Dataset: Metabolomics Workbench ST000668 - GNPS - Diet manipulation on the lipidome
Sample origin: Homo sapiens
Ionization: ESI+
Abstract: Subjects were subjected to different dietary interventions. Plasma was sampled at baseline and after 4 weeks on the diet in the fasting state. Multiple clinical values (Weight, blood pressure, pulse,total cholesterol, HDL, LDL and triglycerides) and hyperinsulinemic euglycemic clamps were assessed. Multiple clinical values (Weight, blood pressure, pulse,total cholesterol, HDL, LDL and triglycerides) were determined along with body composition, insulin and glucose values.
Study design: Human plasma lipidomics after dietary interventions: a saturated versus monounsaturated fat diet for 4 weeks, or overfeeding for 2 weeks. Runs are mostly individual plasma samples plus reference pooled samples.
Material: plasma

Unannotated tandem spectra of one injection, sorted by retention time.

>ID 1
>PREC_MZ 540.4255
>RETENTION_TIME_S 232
m/z	Relative
177.0901	5
379.3554	7
413.2635	100
421.3659	11
429.2401	6
450.3446	7
467.3711	6
495.3658	9
512.3925	15
540.4233	19

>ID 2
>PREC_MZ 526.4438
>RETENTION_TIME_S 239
m/z	Relative
88.1127	46
128.9565	2
133.0859	6
177.1098	3
184.0715	2
327.1960	2
327.2040	2
449.3123	2
491.4427	6
509.4387	2
526.4442	100

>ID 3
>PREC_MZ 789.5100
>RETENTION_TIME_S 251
m/z	Relative
184.0718	5
219.1735	46
744.4528	8
761.4802	100
761.5765	8
789.5172	91

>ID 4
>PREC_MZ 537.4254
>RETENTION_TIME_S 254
m/z	Relative
59.0626	29
146.1534	2
391.2456	5
451.3140	2
477.3368	3
537.4232	100

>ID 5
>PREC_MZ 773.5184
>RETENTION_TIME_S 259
m/z	Relative
590.4536	4
750.4439	32
766.4161	100
773.5175	52

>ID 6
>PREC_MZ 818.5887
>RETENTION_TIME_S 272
m/z	Relative
184.0716	5
360.3222	100
697.6549	11
818.5847	20

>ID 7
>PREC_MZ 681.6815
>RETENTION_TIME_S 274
m/z	Relative
184.0737	21
344.3504	100
621.3079	6
673.5264	75
681.6829	25

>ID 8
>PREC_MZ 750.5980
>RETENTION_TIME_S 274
m/z	Relative
344.3504	83
413.2661	100
673.5254	29
681.6799	26
750.5975	13

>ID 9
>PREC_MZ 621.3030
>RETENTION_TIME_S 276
m/z	Relative
165.0300	2
223.0512	4
271.2054	4
279.1144	4
305.0333	2
335.1771	4
361.0966	4
417.1586	46
433.1543	2
453.1232	6
473.2207	19
509.1848	21
565.2457	13
621.3094	100

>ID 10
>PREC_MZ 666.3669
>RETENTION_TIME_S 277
m/z	Relative
509.1832	12
565.2463	8
621.3095	100
666.3677	100

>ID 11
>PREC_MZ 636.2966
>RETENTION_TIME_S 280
m/z	Relative
141.0757	8
159.0830	9
184.0869	5
223.0521	25
271.2010	6
279.1090	22
335.1615	4
335.1803	13
453.1172	24
509.1865	40
565.2416	100

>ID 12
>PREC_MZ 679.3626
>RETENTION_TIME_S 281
m/z	Relative
59.0637	12
184.0728	1
303.3038	1
321.3147	3
338.3415	19
643.2891	19
659.2593	3
675.5298	4
675.6729	7
679.3602	100

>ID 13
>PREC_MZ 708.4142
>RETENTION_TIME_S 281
m/z	Relative
88.1142	18
338.3410	3
643.2868	5
675.6707	2
679.3599	49
708.4106	100

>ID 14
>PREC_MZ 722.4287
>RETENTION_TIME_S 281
m/z	Relative
102.1292	14
621.3059	6
679.3577	24
708.4114	100
722.4252	38

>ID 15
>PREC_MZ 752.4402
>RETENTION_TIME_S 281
m/z	Relative
132.1376	12
621.3054	11
679.3542	27
708.4101	100
722.4227	71
752.4346	5

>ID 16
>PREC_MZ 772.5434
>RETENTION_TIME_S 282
m/z	Relative
132.1387	6
184.0725	10
621.3070	12
679.3586	25
708.4102	100
722.4221	66
752.4401	6
772.5424	40

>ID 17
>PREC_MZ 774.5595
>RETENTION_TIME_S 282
m/z	Relative
184.0738	32
621.3072	11
679.3604	26
708.4100	100
722.4238	63
752.4335	7
756.5468	24
772.5435	60
774.5600	33

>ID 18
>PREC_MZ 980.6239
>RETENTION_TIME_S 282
m/z	Relative
509.1831	5
565.2445	5
621.3066	39
643.2882	100
958.6357	15
980.6198	38

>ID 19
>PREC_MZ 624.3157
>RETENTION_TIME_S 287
m/z	Relative
223.0498	20
271.2040	8
279.1124	14
335.1758	5
397.0582	8
433.1517	8
453.1198	29
509.1812	57
511.1880	11
512.1894	15
565.2433	13
568.2516	14
621.3058	59
624.3146	100

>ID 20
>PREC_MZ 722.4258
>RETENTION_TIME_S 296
m/z	Relative
102.1283	15
621.3067	14
708.4113	60
722.4264	100

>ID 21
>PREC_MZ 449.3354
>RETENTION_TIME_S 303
m/z	Relative
59.0627	84
139.0748	9
149.0225	30
167.0351	9
191.0701	7
209.0795	9
279.1624	11
301.1422	9
307.2983	6
391.2827	18
413.2648	100
445.3636	23
449.3392	9

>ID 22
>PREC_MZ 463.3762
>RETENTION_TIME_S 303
m/z	Relative
156.1381	5
174.1483	20
325.3084	21
391.2878	7
413.2644	41
445.3655	14
449.3352	5
458.4180	100

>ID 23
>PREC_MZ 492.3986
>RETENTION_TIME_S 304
m/z	Relative
102.1283	15
174.1478	4
325.3108	7
391.2794	6
413.2644	23
419.3121	5
445.3667	7
458.4176	64
478.3912	11
485.3598	100

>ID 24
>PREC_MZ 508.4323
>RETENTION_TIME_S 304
m/z	Relative
174.1451	4
307.1200	5
325.3131	11
391.2800	6
413.2657	22
440.4012	4
445.3617	10
449.3302	5
458.4198	66
463.3723	5
478.3876	25
485.3593	100
492.3938	9

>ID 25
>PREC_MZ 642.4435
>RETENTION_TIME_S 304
m/z	Relative
325.3090	6
391.2845	6
413.2661	21
445.3715	5
458.4185	64
463.3648	4
478.3875	19
485.3592	100
492.3959	8
508.4432	7
625.4108	31

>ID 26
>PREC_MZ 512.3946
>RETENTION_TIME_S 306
m/z	Relative
284.2932	8
354.3713	100
407.3509	6
415.2712	17
415.3548	8
435.3462	6

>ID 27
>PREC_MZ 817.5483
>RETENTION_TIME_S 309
m/z	Relative
184.0728	30
219.1731	9
576.2695	5
632.3318	9
675.5414	100
688.3943	19
744.4543	5
817.5479	40

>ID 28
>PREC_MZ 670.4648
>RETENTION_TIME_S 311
m/z	Relative
119.0849	21
149.0212	13
229.0019	9
361.0973	12
385.2947	15
417.1573	100
433.2380	9
433.3228	22
433.3680	10
501.3528	10
519.3674	13
653.4437	24
653.4764	13
670.4633	39

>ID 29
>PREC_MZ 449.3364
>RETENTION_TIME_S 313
m/z	Relative
59.0628	16
149.0233	100
167.0336	11
279.1585	6
391.2829	12

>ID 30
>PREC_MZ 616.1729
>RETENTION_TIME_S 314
m/z	Relative
149.0228	21
167.0352	7
174.1478	13
191.0694	8
209.0792	10
279.1646	4
325.3082	13
391.2836	17
449.3387	7
458.4200	100
592.4693	41
616.1804	26

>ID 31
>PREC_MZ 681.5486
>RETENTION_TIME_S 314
m/z	Relative
149.0222	7
174.1480	12
209.0806	7
279.1602	7
325.3107	18
391.2814	22
449.3364	14
458.4192	100
498.4780	7
592.4673	34
616.1782	49
616.4373	6
622.4736	26
681.5508	61

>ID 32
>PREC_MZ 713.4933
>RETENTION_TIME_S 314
m/z	Relative
174.1478	6
184.0723	7
325.3068	10
391.2857	13
449.3351	7
458.4209	76
498.4836	11
557.1691	7
592.4705	34
616.1740	31
622.4746	22
654.4268	23
681.5484	75
713.4970	100

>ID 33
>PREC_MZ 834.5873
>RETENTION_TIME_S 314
m/z	Relative
184.0726	45
458.4202	30
492.4752	31
592.4688	21
616.1824	21
622.4770	22
681.5455	49
697.5211	17
698.5297	46
713.4935	83
758.5649	100
782.5641	56
816.5892	29
834.5899	39

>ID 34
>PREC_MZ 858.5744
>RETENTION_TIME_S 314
m/z	Relative
184.0735	33
458.4209	27
492.4733	47
592.4628	17
616.1721	23
681.5509	49
697.5293	18
698.5299	47
713.4942	100
758.5624	93
782.5624	53
816.5834	35
834.5896	58
858.5745	61

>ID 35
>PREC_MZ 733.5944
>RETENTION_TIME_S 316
m/z	Relative
184.0728	37
675.5408	100
733.5900	20

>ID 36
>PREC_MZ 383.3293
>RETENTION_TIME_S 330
m/z	Relative
331.3341	6
349.3449	13
366.3714	100
383.3292	55

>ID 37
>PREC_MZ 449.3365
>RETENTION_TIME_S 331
m/z	Relative
59.0625	50
149.0223	21
165.0903	16
289.1814	5
391.2842	12
413.2664	14
429.3717	100
431.3496	24
436.3419	17
447.3463	17
449.3380	7

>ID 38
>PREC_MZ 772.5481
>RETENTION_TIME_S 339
m/z	Relative
184.0733	62
566.4849	11
690.4745	16
704.5197	34
704.5737	7
712.5395	5
721.5801	41
749.5565	51
758.5627	73
766.5326	100
772.5444	37

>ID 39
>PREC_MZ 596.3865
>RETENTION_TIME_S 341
m/z	Relative
327.0748	19
383.1319	19
439.1980	56
495.2594	50
495.2915	8
551.3242	100
568.3570	11
596.3787	20

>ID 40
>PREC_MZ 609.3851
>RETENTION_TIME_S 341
m/z	Relative
59.0628	30
327.0781	11
383.1357	18
439.2002	53
495.2626	53
551.3281	100
568.3542	11
596.3760	33
609.3842	25

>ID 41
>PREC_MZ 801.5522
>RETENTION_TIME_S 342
m/z	Relative
203.1425	5
219.1734	82
219.7923	4
219.8074	4
220.0368	4
220.1408	8
220.2557	6
728.4592	10
780.5471	10
784.5195	52
798.9819	4
801.5447	100

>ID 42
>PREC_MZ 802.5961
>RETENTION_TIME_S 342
m/z	Relative
219.1734	100
220.1765	49
729.4621	4
785.5251	32

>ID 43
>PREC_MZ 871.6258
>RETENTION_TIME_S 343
m/z	Relative
88.1125	4
802.5491	4
806.5046	100
822.4766	74
871.6141	27

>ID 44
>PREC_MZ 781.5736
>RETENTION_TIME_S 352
m/z	Relative
184.0733	100
185.0758	8

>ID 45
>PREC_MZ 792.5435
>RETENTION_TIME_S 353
m/z	Relative
184.0721	29
780.5440	8
781.5526	100
786.5931	18
792.5500	64

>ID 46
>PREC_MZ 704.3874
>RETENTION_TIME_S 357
m/z	Relative
124.9992	4
184.0721	100
184.9592	4
185.0748	36
686.5628	9
702.3190	7

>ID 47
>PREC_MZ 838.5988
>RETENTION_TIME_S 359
m/z	Relative
184.0727	28
780.5501	100
806.5650	48
838.6011	20

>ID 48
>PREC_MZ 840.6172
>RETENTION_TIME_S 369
m/z	Relative
184.0728	27
782.5659	100

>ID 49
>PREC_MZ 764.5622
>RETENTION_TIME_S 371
m/z	Relative
184.0725	26
579.5324	100
599.5007	5
623.4998	21
706.5347	9
740.5535	40

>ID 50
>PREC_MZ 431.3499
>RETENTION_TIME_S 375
m/z	Relative
149.0940	9
163.1104	16
165.0899	56
177.0936	5
191.1043	11
205.1217	14
219.1371	5
243.1951	8
429.3700	100
429.4115	4
431.3525	19

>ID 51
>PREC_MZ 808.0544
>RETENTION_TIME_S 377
m/z	Relative
184.0727	100
185.0757	14

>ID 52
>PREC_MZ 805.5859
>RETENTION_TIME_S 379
m/z	Relative
184.0728	79
600.5043	6
621.4825	12
622.4868	60
745.4758	7
746.4786	60
758.5677	9
782.5665	100
783.5696	8
790.5718	81

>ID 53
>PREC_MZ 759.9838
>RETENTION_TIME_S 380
m/z	Relative
124.9996	6
184.0725	100
185.0752	30
757.1371	6

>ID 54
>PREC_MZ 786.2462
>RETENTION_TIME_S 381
m/z	Relative
184.0725	100
185.0750	7
186.0761	5
782.5637	61

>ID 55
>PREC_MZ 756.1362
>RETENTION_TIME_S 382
m/z	Relative
184.0722	81
186.0771	5
720.5511	100

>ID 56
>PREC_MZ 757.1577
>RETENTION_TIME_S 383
m/z	Relative
184.0725	100
185.0767	5
720.5505	75

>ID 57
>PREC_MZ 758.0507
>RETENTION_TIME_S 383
m/z	Relative
124.9994	8
184.0723	100
184.8618	5
184.9586	8
185.0639	8
185.1659	7
496.3364	8
720.5571	4
756.1367	24

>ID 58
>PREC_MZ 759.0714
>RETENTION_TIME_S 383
m/z	Relative
86.0974	5
124.9996	13
184.0723	100
184.8628	4
184.9589	7
185.0737	14
496.3365	5
756.1357	8
757.1405	6

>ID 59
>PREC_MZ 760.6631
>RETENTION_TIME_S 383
m/z	Relative
124.9995	4
184.0724	100
185.0753	37
186.0771	18
758.1367	9
758.5640	4

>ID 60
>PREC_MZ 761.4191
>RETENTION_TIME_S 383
m/z	Relative
184.0733	100
185.0759	32
186.0773	19

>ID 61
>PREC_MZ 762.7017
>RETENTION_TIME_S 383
m/z	Relative
184.0728	100
185.0757	41
186.0771	36
187.0802	6
760.5701	26

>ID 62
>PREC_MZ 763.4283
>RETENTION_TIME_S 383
m/z	Relative
184.0730	34
185.0762	15
186.0763	16
187.0797	5
760.5695	8
761.5742	100

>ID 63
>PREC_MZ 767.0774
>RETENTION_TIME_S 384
m/z	Relative
184.0728	18
758.5657	100
759.5691	12
761.5732	5
762.5770	7

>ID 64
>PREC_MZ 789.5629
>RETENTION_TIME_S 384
m/z	Relative
184.0728	29
185.0756	6
758.5670	10
785.5806	100

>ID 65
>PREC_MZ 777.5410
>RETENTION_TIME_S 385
m/z	Relative
184.0720	35
185.0770	6
478.3298	75
479.3245	10
502.2578	10
502.3280	100
503.3285	14
575.5023	36
576.5062	7
664.2609	7
737.4333	10
758.5683	30
758.6035	5
760.5707	6

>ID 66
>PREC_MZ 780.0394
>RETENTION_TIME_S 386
m/z	Relative
184.0726	71
185.0759	5
478.3269	5
502.3265	5
575.5003	11
597.4827	34
721.4749	42
758.5661	100
759.5702	77
760.5710	34
777.5463	7
778.0421	5

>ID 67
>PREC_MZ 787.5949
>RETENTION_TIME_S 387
m/z	Relative
184.0727	14
185.0759	4
186.0770	3
597.4839	1
721.4759	1
758.5667	3
759.5674	2
760.5707	1
780.5484	10
782.5674	2
783.5675	2
784.5802	3
785.0687	1
787.5930	100

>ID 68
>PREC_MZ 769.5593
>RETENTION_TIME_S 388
m/z	Relative
184.0721	55
185.0748	5
337.2719	13
388.2618	6
579.5307	11
580.5339	97
583.5042	66
597.4810	13
721.4729	14
724.5214	100
752.5461	7
758.5643	100
759.5655	22

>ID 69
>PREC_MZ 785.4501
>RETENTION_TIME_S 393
m/z	Relative
124.9996	5
184.0726	100
184.9600	4
185.0752	28
783.0695	13

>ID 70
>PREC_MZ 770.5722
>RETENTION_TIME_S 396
m/z	Relative
184.0731	28
625.5162	19
746.5656	5
758.5666	4
766.5706	100
770.5716	28

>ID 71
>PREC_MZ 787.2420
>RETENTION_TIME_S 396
m/z	Relative
184.0734	100
185.0760	29
186.0776	18
766.5704	20
770.5699	16

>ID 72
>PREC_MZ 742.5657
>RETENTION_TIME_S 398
m/z	Relative
184.0731	32
601.5176	69
731.6030	23
742.5587	100

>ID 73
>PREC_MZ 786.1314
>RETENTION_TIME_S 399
m/z	Relative
184.0733	100
185.0762	26
186.0774	6
601.5176	5
742.5587	6

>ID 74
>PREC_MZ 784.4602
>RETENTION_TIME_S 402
m/z	Relative
125.0000	7
184.0728	100
184.8631	5
184.9593	7
185.0659	7
185.1671	5
782.0715	25

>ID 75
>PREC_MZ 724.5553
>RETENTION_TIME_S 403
m/z	Relative
361.2738	100
364.2609	51
484.2799	8
583.5068	32

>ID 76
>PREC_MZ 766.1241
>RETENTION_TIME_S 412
m/z	Relative
184.0731	100
760.5820	31

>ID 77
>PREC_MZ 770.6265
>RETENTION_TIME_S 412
m/z	Relative
184.0730	92
185.0759	11
760.5809	10
761.5838	10
762.5869	9
766.5714	100

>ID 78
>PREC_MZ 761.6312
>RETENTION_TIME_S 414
m/z	Relative
125.0000	6
184.0730	100
184.9603	6
185.0753	30
759.1484	16

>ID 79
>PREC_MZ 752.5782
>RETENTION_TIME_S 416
m/z	Relative
184.0725	5
361.2706	6
362.2759	7
363.2789	5
391.2785	5
577.5157	28
611.5365	100
718.5688	52

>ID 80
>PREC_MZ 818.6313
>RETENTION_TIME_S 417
m/z	Relative
184.0728	100
611.5361	44
752.5521	76
760.5814	95
810.5963	24

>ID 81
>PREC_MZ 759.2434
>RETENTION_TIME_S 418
m/z	Relative
184.0732	100
185.0758	11
756.5854	79

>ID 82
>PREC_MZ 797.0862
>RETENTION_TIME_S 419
m/z	Relative
184.0726	29
759.5696	31
780.5858	100

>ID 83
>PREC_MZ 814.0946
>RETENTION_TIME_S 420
m/z	Relative
184.0728	33
185.0760	8
186.0769	6
780.5838	7
798.5978	100

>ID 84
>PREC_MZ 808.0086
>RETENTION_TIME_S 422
m/z	Relative
184.0726	100
603.5313	4
625.5126	9
749.5027	12
786.5962	84
787.5987	40
788.5991	14

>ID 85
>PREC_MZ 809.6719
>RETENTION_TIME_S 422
m/z	Relative
184.0730	100
626.5168	4
750.5092	6
786.5954	11
787.5977	7

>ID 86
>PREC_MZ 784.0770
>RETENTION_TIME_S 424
m/z	Relative
184.0729	100
604.5350	20
745.5944	38
748.5814	61

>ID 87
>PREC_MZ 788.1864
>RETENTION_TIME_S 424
m/z	Relative
124.9997	5
184.0729	100
185.0758	32
186.0775	8
784.5811	9
786.0763	5

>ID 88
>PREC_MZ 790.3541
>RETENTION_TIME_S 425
m/z	Relative
184.0730	100
185.0758	42
186.0774	33
187.0798	6

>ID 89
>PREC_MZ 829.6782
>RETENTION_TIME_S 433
m/z	Relative
184.0723	32
786.5953	9
797.6347	100
808.5803	10
829.6725	36

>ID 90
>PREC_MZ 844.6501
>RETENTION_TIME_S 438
m/z	Relative
184.0729	34
786.5969	57
836.6125	100

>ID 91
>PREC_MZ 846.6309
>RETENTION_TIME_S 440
m/z	Relative
184.0730	35
185.0751	6
788.6027	5
814.6212	100
846.6353	74
